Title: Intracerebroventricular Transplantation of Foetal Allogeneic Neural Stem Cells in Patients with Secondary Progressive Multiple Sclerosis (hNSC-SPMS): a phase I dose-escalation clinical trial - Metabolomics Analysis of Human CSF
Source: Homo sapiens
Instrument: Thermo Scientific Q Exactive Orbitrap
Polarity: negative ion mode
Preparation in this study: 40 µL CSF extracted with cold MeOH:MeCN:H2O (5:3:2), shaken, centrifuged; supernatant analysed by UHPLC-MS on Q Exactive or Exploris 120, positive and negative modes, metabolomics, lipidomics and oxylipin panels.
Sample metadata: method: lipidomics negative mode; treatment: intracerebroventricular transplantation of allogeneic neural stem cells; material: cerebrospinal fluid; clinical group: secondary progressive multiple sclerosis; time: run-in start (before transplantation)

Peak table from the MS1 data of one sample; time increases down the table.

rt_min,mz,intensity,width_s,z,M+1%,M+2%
1.24,329.0214,9.6e3,5,-,-,-
1.25,195.1383,1.7e4,5,-,-,-
1.25,237.9921,1.5e4,3,-,-,-
1.25,263.1401,1.5e4,5,-,-,-
1.25,235.1092,1.5e4,6,-,-,-
1.25,138.0742,1.4e4,50,-,-,-
1.25,310.1775,1.3e4,7,-,-,-
1.25,218.0936,1.2e4,5,-,-,-
1.25,154.0610,1.1e4,9,-,-,-
1.25,240.1609,1.1e4,4,-,-,-
1.25,182.1008,1.1e4,4,-,-,-
1.25,163.0502,7.7e3,3,-,-,-
1.26,374.9918,1.7e4,3,-,-,-
1.26,257.2398,1.0e4,4,-,-,-
1.26,155.0702,9.0e3,4,-,-,-
1.26,498.0930,8.3e3,2,-,-,-
1.27,162.0186,9.6e3,9,-,-,-
1.27,288.1814,1.6e4,6,-,-,-
1.27,341.2079,1.2e4,4,-,-,-
1.27,189.9785,1.1e4,9,-,-,-
1.27,188.0095,1.1e4,5,-,-,-
1.28,218.1291,1.4e4,9,-,-,-
1.28,240.1355,1.1e4,2,-,-,-
1.28,296.1612,1.0e4,3,-,-,-
1.28,147.0664,9.0e3,3,-,-,-
1.28,151.0695,7.8e3,4,-,-,-
1.29,143.1066,3.4e4,76,-,-,-
1.29,238.9689,2.7e4,18,-,-,-
1.29,227.0038,2.2e4,3,-,-,-
1.29,163.0603,1.7e4,19,-,-,-
1.29,245.1294,1.4e4,4,-,-,-
1.29,509.1177,1.1e4,5,-,-,-
1.29,377.9849,1.0e4,3,-,-,-
1.29,248.0794,5.2e4,17,-,-,-
1.29,184.1167,1.1e4,8,-,-,-
1.30,375.0245,2.8e4,10,-,-,-
1.30,281.1872,1.4e4,8,-,-,-
1.30,466.1111,1.2e4,5,-,-,-
1.30,189.1239,1.1e4,4,-,-,-
1.30,185.0815,9.4e3,3,-,-,-
